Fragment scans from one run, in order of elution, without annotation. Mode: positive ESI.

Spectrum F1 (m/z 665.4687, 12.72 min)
strong (>30%): 597.4833 598.4912
medium (5-30%): 226.9503 233.1726 345.1863 371.2445 387.2417 389.2420 395.1995 448.2921 462.9851 599.4909 663.4456
weak (<5%): 395.1682

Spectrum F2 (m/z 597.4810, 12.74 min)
strong (>30%): 597.4813
weak (<5%): 123.0446 158.9630 179.1073 189.0226 191.0334 219.1420 226.9518 235.1316 237.1094 258.1935 263.1595 279.1917 325.1471

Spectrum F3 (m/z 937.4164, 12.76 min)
strong (>30%): 226.9515
medium (5-30%): 158.9667 227.9548 362.9258
weak (<5%): 90.9815 363.1610

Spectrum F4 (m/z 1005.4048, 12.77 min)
strong (>30%): 226.9512 362.9241
medium (5-30%): 227.9561 294.9372 430.9074
weak (<5%): 158.9617

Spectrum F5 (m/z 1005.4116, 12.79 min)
strong (>30%): 226.9507 362.9273
medium (5-30%): 158.9678 180.0741 294.9367 298.0259 363.9142 430.9098 431.9093
weak (<5%): 149.0530 296.9959 365.1493

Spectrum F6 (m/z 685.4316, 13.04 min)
strong (>30%): 685.4338
medium (5-30%): 109.0672 135.0082 211.0953 223.0997 226.9512 230.9926 253.1376 273.1050 343.2213 346.2528 379.2609 620.3503 683.6274

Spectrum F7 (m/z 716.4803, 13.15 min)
strong (>30%): 716.4871
medium (5-30%): 133.0893 191.1328 226.9493 558.8098 707.0930 713.4786 713.6700 714.0186 714.3410 714.4705 714.5991 714.7360 714.9695

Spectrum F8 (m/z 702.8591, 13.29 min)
strong (>30%): 226.9512
medium (5-30%): 158.9648 294.9376 362.9249
weak (<5%): 430.9074

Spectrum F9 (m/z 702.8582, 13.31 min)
strong (>30%): 226.9513
medium (5-30%): 158.9666 227.9559 294.9326 362.9251 430.9137

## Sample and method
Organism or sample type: Mus musculus
MS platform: maXis 4G
Treatment: glycocholic acid gavage
Extract: methanol-water (7:3)
Time: time point 3
Material: feces
Data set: Bile acids gavage experiment
Tags: bile acids, mice
MassIVE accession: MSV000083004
